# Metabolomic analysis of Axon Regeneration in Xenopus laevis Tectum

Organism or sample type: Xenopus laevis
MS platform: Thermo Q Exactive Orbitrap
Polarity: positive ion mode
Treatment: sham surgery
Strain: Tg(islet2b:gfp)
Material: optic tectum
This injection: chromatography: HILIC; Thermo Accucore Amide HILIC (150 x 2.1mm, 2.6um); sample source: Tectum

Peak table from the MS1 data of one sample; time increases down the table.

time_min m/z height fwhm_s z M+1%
7.37 298.3094 1.8e4 5 1 21
7.37 215.1247 1.7e4 4 - -
7.44 79.9901 1.7e4 6 - -
7.58 105.1105 1.1e5 6 1 4
7.60 284.3302 2.1e5 5 1 18
7.60 74.0969 1.7e5 6 1 4
7.60 102.0915 1.1e5 6 1 5
7.60 79.9901 7.4e4 5 - -
7.60 86.0968 7.3e4 6 - -
7.60 83.0608 6.8e4 5 - -
7.60 113.1073 4.6e4 3 1 10
7.60 273.1662 3.6e4 6 - -
7.60 313.1974 3.4e4 6 1 16
7.60 255.1558 3.1e4 5 1 14
7.60 203.1748 2.9e4 6 1 11
7.60 106.0458 2.6e4 5 - -
7.60 215.1248 2.4e4 5 - -
7.60 304.2988 1.6e4 5 1 25
7.60 298.3094 1.5e4 5 1 27
7.60 256.2990 1.4e4 5 1 19
7.60 111.0917 1.4e4 6 - -
7.79 104.1071 3.8e5 8 - -
7.84 105.0424 1.4e5 3 - -
7.91 74.0969 1.4e5 4 1 4
7.91 105.1104 9.6e4 4 - -
7.91 102.0915 9.0e4 4 1 6
7.91 79.9901 6.5e4 4 - -
7.91 83.0608 5.7e4 4 - -
7.91 86.0968 5.4e4 4 1 4
7.91 106.0458 2.3e4 4 - -
7.97 113.1073 5.2e4 3 1 13
7.97 313.1974 3.4e4 4 1 17
7.97 232.1148 3.2e4 3 1 8
7.97 256.2989 1.7e4 3 1 16
7.97 118.1226 1.6e4 3 - -
7.97 132.0765 1.6e4 3 - -
7.97 226.9507 1.4e4 3 - -
7.97 298.3094 1.4e4 3 - -
7.97 332.3300 1.4e4 3 1 26
7.98 284.3301 1.9e5 3 1 21
7.98 273.1662 3.7e4 4 1 14
7.98 255.1558 3.2e4 3 1 16
7.98 203.1748 3.1e4 3 - -
7.98 215.1248 2.8e4 3 1 10
7.98 304.2988 1.8e4 6 1 20
8.02 74.0969 7.0e4 15 - -
8.07 105.0424 2.3e5 5 1 5
8.07 79.9901 2.5e4 4 - -
8.14 284.3301 1.4e5 5 1 22
8.14 255.1558 3.2e4 4 - -
8.14 215.1247 2.5e4 4 - -
8.14 232.1148 1.6e4 12 1 8
8.25 102.0915 1.3e5 5 1 5
8.25 105.1104 9.4e4 5 - -
8.25 86.0968 7.0e4 5 - -
8.25 83.0608 6.7e4 4 - -
8.25 113.1073 6.0e4 5 - -
8.25 203.1748 2.6e4 12 - -
8.25 106.0458 2.6e4 4 - -
8.25 111.0917 2.0e4 4 - -
8.35 83.0608 4.7e4 4 - -
8.37 104.1071 4.0e5 4 1 11
8.37 215.1248 2.5e4 3 - -
8.42 105.0424 3.2e5 4 - -
8.44 102.0915 2.0e5 4 1 5
8.44 284.3301 2.0e5 4 1 18
8.44 86.0968 1.1e5 4 - -
8.44 113.1073 9.0e4 4 1 6
8.44 83.0608 8.4e4 4 - -
8.44 255.1558 4.9e4 4 1 11
8.44 203.1748 4.3e4 4 1 12
8.44 313.1974 4.0e4 7 1 17
8.44 215.1247 3.6e4 3 - -
8.44 111.0917 2.8e4 4 - -
8.44 225.0713 2.8e4 4 1 8
8.44 165.0504 2.5e4 4 - -
8.44 206.0768 2.4e4 4 - -
8.44 241.0487 2.0e4 4 - -
8.44 144.9817 1.9e4 6 - -
8.44 119.1178 1.5e4 4 - -
8.44 256.2990 1.4e4 4 - -
8.56 74.0969 4.2e5 4 1 4
8.56 284.3301 3.0e5 4 1 18
8.56 102.0915 2.6e5 3 1 6
8.56 83.0608 2.0e5 3 1 4
8.56 113.1073 1.7e5 3 1 6
8.56 105.1104 1.5e5 3 - -
8.56 79.9901 1.4e5 3 - -
8.56 86.0968 1.4e5 3 1 6
8.56 273.1662 7.3e4 4 - -
8.56 255.1557 6.7e4 3 1 11
8.56 203.1748 5.1e4 4 - -
8.56 215.1247 5.0e4 4 1 11
8.56 111.0917 4.1e4 3 1 8
8.56 225.0713 3.4e4 3 1 10
8.56 165.0504 3.2e4 4 1 13
8.56 206.0768 3.0e4 3 - -
8.56 118.1225 2.9e4 4 - -
8.56 192.0612 2.8e4 4 1 12
8.56 119.1178 2.5e4 4 - -
8.56 298.3094 2.5e4 4 1 17
8.56 217.1040 2.4e4 4 1 10
8.56 304.2987 2.3e4 4 - -
8.56 232.1148 2.3e4 4 1 7
8.56 97.0762 2.2e4 3 - -
8.56 256.2989 2.2e4 4 - -
8.56 208.0387 2.0e4 3 1 12
8.56 95.0606 2.0e4 6 - -
8.56 81.0451 1.8e4 5 - -
8.56 332.3299 1.8e4 4 1 23
8.56 132.0029 1.8e4 4 - -
8.56 227.0332 1.8e4 6 - -
8.56 125.1071 1.7e4 4 - -
8.56 151.0348 1.7e4 3 1 14
8.56 226.9507 1.7e4 4 - -
8.56 88.1124 1.6e4 4 - -
8.56 168.1490 1.6e4 4 - -
8.56 100.1123 1.6e4 4 - -
8.56 116.1069 1.6e4 5 - -
8.56 121.0162 1.5e4 5 - -
8.56 81.9882 1.4e4 8 - -
8.61 86.0968 4.9e4 4 - -
8.65 105.0423 5.6e4 4 - -
8.70 102.0915 1.1e5 4 1 6
8.70 113.1073 6.7e4 8 - -
8.70 86.0968 6.6e4 4 - -
8.70 83.0608 6.0e4 4 - -
8.70 79.9901 5.9e4 4 - -
8.70 105.1105 5.1e4 4 - -
8.70 106.0458 2.0e4 4 - -
8.70 206.0769 1.8e4 6 - -
8.72 255.1558 3.5e4 5 - -
8.72 208.0387 1.9e4 5 - -
8.72 192.0612 1.7e4 9 - -
8.72 227.0332 1.6e4 5 - -
8.79 255.1557 2.2e4 4 - -
8.79 215.1247 1.9e4 7 - -
8.79 86.0968 1.8e4 4 - -
8.79 285.3334 1.7e4 6 - -
8.84 232.1147 1.4e4 4 - -
8.93 284.3301 8.0e4 4 1 21
8.93 102.0915 5.8e4 3 - -
8.93 113.1073 5.1e4 4 1 7
8.93 105.1104 3.5e4 4 - -
8.93 79.9901 3.4e4 4 - -
8.93 86.0968 2.6e4 8 1 5
8.93 273.1662 2.4e4 5 1 13
8.93 313.1973 2.3e4 5 1 17
8.93 255.1557 2.1e4 4 - -
8.93 203.1748 1.8e4 4 1 12
8.93 215.1247 1.7e4 4 - -
8.93 208.0387 1.6e4 4 - -
9.03 208.0387 1.5e4 4 - -
9.07 74.0969 7.6e4 4 1 4
9.07 102.0915 4.9e4 10 - -
9.07 83.0608 4.2e4 4 - -
9.07 79.9901 3.6e4 3 - -
9.07 106.0458 1.4e4 4 - -
9.14 104.1071 2.2e5 10 - -
9.14 284.3301 7.4e4 3 1 22
9.14 113.1073 4.7e4 4 - -
9.14 208.0386 3.0e4 3 - -
9.14 255.1557 1.7e4 3 - -
9.15 105.1104 3.7e4 4 - -
9.15 86.0968 3.1e4 4 - -
9.15 241.0487 2.9e4 4 1 7
9.15 227.0331 2.7e4 3 - -
9.15 79.9901 2.6e4 4 - -
9.15 273.1662 2.4e4 5 1 12
9.15 83.0607 2.0e4 4 - -
9.15 167.0123 1.7e4 3 - -
9.15 181.0278 1.6e4 3 - -
9.15 222.0542 1.6e4 3 - -
9.24 104.1071 3.4e5 7 - -
9.24 74.0969 4.7e4 9 - -
9.24 241.0486 1.7e4 4 - -
9.24 83.0607 1.5e4 4 - -
9.24 227.0331 1.5e4 4 - -
9.38 284.3301 8.7e4 4 1 22
9.38 102.0915 7.8e4 4 1 6
9.38 208.0387 5.5e4 3 1 10
9.38 79.9901 5.4e4 4 - -
9.38 86.0968 4.2e4 4 1 6
9.38 241.0487 3.0e4 3 - -
9.38 222.0542 2.7e4 3 - -
9.38 273.1662 2.4e4 4 - -
9.38 313.1973 2.2e4 4 1 19
9.38 181.0278 1.9e4 3 - -
9.38 106.0457 1.5e4 4 - -
9.38 310.9851 1.4e4 4 - -
9.48 167.0122 2.0e4 6 - -
9.52 113.1073 5.0e4 5 1 8
9.54 105.0424 2.0e5 5 1 4
9.54 284.3300 7.6e4 7 1 22
9.54 208.0386 5.2e4 6 - -
9.54 102.0914 5.1e4 9 - -
9.54 227.0331 3.9e4 7 1 7
9.54 241.0486 3.5e4 7 1 11
9.54 273.1661 3.1e4 7 1 14
9.54 222.0542 2.7e4 7 1 8
9.54 79.9901 2.7e4 3 - -
9.54 181.0278 2.4e4 6 - -
9.54 255.1557 2.4e4 6 1 18
9.54 83.0607 2.2e4 4 - -
9.54 313.1972 2.2e4 8 - -
9.54 86.0967 2.0e4 9 - -
9.54 215.1247 1.8e4 4 1 13
9.54 310.9850 1.7e4 7 - -
9.54 203.1747 1.5e4 7 1 7
9.57 79.9901 1.4e4 3 - -
9.68 284.3301 6.9e4 4 1 24
9.68 208.0387 5.8e4 4 - -
9.68 113.1073 4.7e4 4 - -
9.68 227.0331 3.0e4 4 - -
9.68 273.1662 2.4e4 4 - -
9.68 241.0486 2.3e4 4 - -
9.68 313.1972 2.2e4 4 - -
9.68 181.0279 2.0e4 4 - -
9.73 105.0424 5.1e4 5 - -
9.75 113.1073 4.2e4 5 - -
9.75 167.0123 3.0e4 4 - -
9.75 215.1247 1.5e4 6 - -
9.78 74.0969 6.2e4 4 - -
9.78 102.0915 5.2e4 4 - -
9.78 79.9901 3.5e4 3 - -
9.78 105.1104 3.4e4 4 - -
9.78 222.0542 2.7e4 7 - -
9.78 241.0487 2.7e4 7 - -
9.78 181.0279 2.1e4 7 - -
9.78 255.1557 2.1e4 7 - -
9.78 310.9852 1.4e4 5 - -
9.80 284.3301 9.4e4 5 1 19
9.80 208.0387 7.2e4 4 - -
9.80 227.0331 4.6e4 4 - -
9.80 83.0608 3.5e4 5 - -
9.80 273.1662 3.4e4 5 1 11
9.80 313.1973 3.0e4 7 - -
9.80 86.0968 2.7e4 4 - -
9.80 203.1748 1.6e4 6 - -
9.85 104.1071 7.2e4 6 - -
9.96 102.0915 9.6e4 4 1 5
9.96 74.0969 9.5e4 4 - -
9.96 83.0608 6.7e4 5 - -
9.96 284.3301 6.3e4 4 1 22
9.96 208.0387 5.2e4 4 - -
9.96 113.1073 5.0e4 4 - -
9.96 86.0968 4.5e4 4 - -
9.96 105.1105 4.4e4 4 - -
9.96 227.0331 3.5e4 4 - -
9.96 241.0487 2.3e4 4 - -
9.96 273.1662 2.1e4 4 - -
9.96 106.0458 1.7e4 5 - -
9.96 255.1558 1.5e4 4 - -
10.03 284.3302 5.3e4 5 1 19
10.03 208.0387 5.2e4 6 - -
10.03 113.1073 4.5e4 6 1 6
10.03 227.0331 3.1e4 6 - -
10.03 273.1662 2.3e4 6 - -
10.03 222.0543 2.2e4 7 - -
10.03 313.1974 2.1e4 6 1 19
10.03 255.1558 1.8e4 5 - -
10.03 181.0279 1.8e4 10 - -
10.03 310.9852 1.5e4 7 - -
10.08 74.0969 1.1e5 4 1 4
10.08 102.0915 1.0e5 4 - -
10.08 83.0608 7.9e4 5 - -
10.08 79.9901 6.4e4 4 - -
10.08 105.1105 5.5e4 4 - -
10.08 86.0968 4.6e4 4 - -
10.08 106.0458 2.1e4 7 - -
10.15 74.0969 9.6e4 4 - -
10.15 79.9902 6.0e4 4 - -
10.15 105.1105 5.8e4 4 - -
10.15 284.3302 4.4e4 4 1 26
10.15 113.1073 4.4e4 4 - -
10.15 86.0968 4.3e4 4 - -
10.15 208.0388 4.3e4 5 - -
10.15 313.1974 2.0e4 4 - -
10.15 273.1663 1.5e4 4 - -
10.22 74.0969 9.6e4 4 - -
10.22 102.0915 6.4e4 5 - -
10.22 105.1105 3.1e4 5 - -
10.22 86.0968 3.0e4 5 - -
10.22 203.1748 1.6e4 6 - -
10.23 227.0332 4.8e4 10 - -
10.23 313.1974 3.2e4 6 1 16
10.23 273.1662 3.1e4 6 - -
10.25 284.3302 7.7e4 6 1 19
10.25 113.1073 5.9e4 6 - -
10.32 104.1071 1.8e5 4 - -
10.32 113.1073 5.1e4 3 - -
10.32 74.0969 3.0e4 4 - -
10.34 208.0387 7.4e4 4 - -
10.34 284.3301 5.9e4 4 1 20
10.34 227.0331 4.0e4 4 - -
10.34 313.1973 3.5e4 4 1 16
10.34 273.1662 3.3e4 4 - -
10.34 255.1558 2.6e4 4 - -
10.34 181.0279 2.0e4 9 - -
10.34 241.0487 1.5e4 4 - -
10.34 203.1748 1.4e4 4 - -
10.36 83.0608 1.1e5 4 - -
10.36 86.0968 4.7e4 4 - -
10.36 105.1105 4.4e4 4 - -
10.36 106.0458 2.5e4 5 - -
10.36 111.0917 1.7e4 5 - -
10.43 208.0388 1.0e5 5 - -
10.43 74.0969 8.5e4 4 - -
10.43 255.1559 3.9e4 5 - -
10.43 222.0543 2.7e4 20 - -
10.43 241.0489 2.1e4 5 - -
10.43 203.1749 1.9e4 6 - -
10.44 167.1538 2.8e4 35 - -
10.46 105.0424 4.3e5 4 1 4
10.46 102.0915 1.1e5 5 - -
10.46 83.0608 1.0e5 5 - -
10.46 284.3303 9.1e4 6 1 21
10.46 273.1663 7.9e4 5 1 12
10.46 113.1074 7.6e4 6 1 7
10.46 313.1975 7.5e4 6 1 16
10.46 86.0968 4.6e4 5 - -
10.46 79.9902 4.6e4 5 - -
10.46 227.0333 4.3e4 6 - -
10.46 111.0917 2.1e4 5 - -
10.46 215.1248 2.0e4 7 - -
10.57 74.0969 1.9e5 4 1 4
10.57 83.0608 1.2e5 4 - -
10.57 79.9901 7.4e4 4 - -
10.57 105.1104 6.0e4 4 - -
10.57 86.0968 5.6e4 4 - -
10.57 313.1973 5.6e4 7 1 15
10.57 255.1558 3.7e4 6 - -
10.57 106.0458 2.6e4 8 - -
10.57 111.0917 2.1e4 7 - -
10.58 227.0332 4.7e4 5 - -
10.58 215.1247 1.6e4 6 - -
10.62 284.3301 9.3e4 6 1 19
10.62 113.1073 7.4e4 4 - -
10.62 273.1662 5.6e4 6 1 12
10.62 203.1748 2.3e4 6 - -
10.62 144.9817 1.4e4 6 - -
10.72 105.0424 6.1e4 5 - -
10.86 111.0917 1.6e4 6 - -
10.90 104.1071 2.0e5 5 - -
10.90 105.0424 1.4e5 4 - -
10.90 102.0915 2.6e4 8 - -
10.95 113.1073 1.1e5 4 1 7
10.95 86.0968 8.4e4 4 - -
10.95 284.3301 7.8e4 4 1 20
10.95 208.0387 7.1e4 4 - -
10.95 105.1104 6.6e4 4 - -
10.95 313.1973 5.3e4 4 - -
10.95 273.1662 4.5e4 4 - -
10.95 106.0458 3.4e4 5 - -
10.95 227.0331 3.2e4 4 - -
10.95 255.1557 3.1e4 4 - -
10.95 203.1748 2.5e4 4 - -
10.95 97.0762 1.7e4 4 - -
10.95 215.1247 1.4e4 4 - -
11.04 104.1071 1.1e5 6 - -
11.04 113.1073 6.8e4 4 1 6
11.04 284.3301 5.1e4 4 1 20
11.04 208.0387 3.9e4 4 - -
11.04 273.1662 3.8e4 4 - -
11.04 255.1558 2.9e4 4 - -
11.04 203.1748 2.3e4 4 - -
11.04 215.1248 1.8e4 5 - -
11.07 105.0424 3.2e4 5 - -
11.12 74.0969 1.4e5 4 - -
11.12 208.0388 1.3e5 4 - -
11.12 113.1073 1.1e5 4 1 7
11.12 102.0915 1.0e5 4 1 4
11.12 284.3302 9.7e4 4 1 17
11.12 313.1974 7.1e4 4 1 15
11.12 273.1663 7.1e4 4 1 11
11.12 83.0608 6.5e4 4 - -
11.12 255.1559 5.0e4 4 - -
11.12 227.0332 4.2e4 6 - -
11.12 86.0968 4.0e4 4 - -
11.12 203.1749 3.2e4 4 1 10
11.12 79.9901 2.6e4 4 - -
11.12 105.1105 2.6e4 4 - -
11.12 215.1248 2.5e4 4 - -
11.12 217.1040 1.6e4 4 - -
11.12 241.0488 1.4e4 6 - -
11.25 104.1071 1.5e5 4 - -
11.25 113.1073 9.7e4 5 - -
11.25 144.9817 2.0e4 4 - -
11.30 104.1071 3.1e5 5 - -
11.32 255.1559 5.4e4 6 - -
11.32 203.1749 4.3e4 6 1 11
11.32 215.1248 3.2e4 6 - -
11.32 144.9818 2.7e4 6 - -
11.32 222.0543 1.8e4 6 - -
11.32 118.1226 1.8e4 6 - -
11.32 119.1178 1.6e4 5 - -
11.35 102.0915 3.3e5 4 1 6
11.35 86.0968 1.1e5 4 - -
11.35 284.3302 1.1e5 6 1 20
11.35 79.9902 1.0e5 4 - -
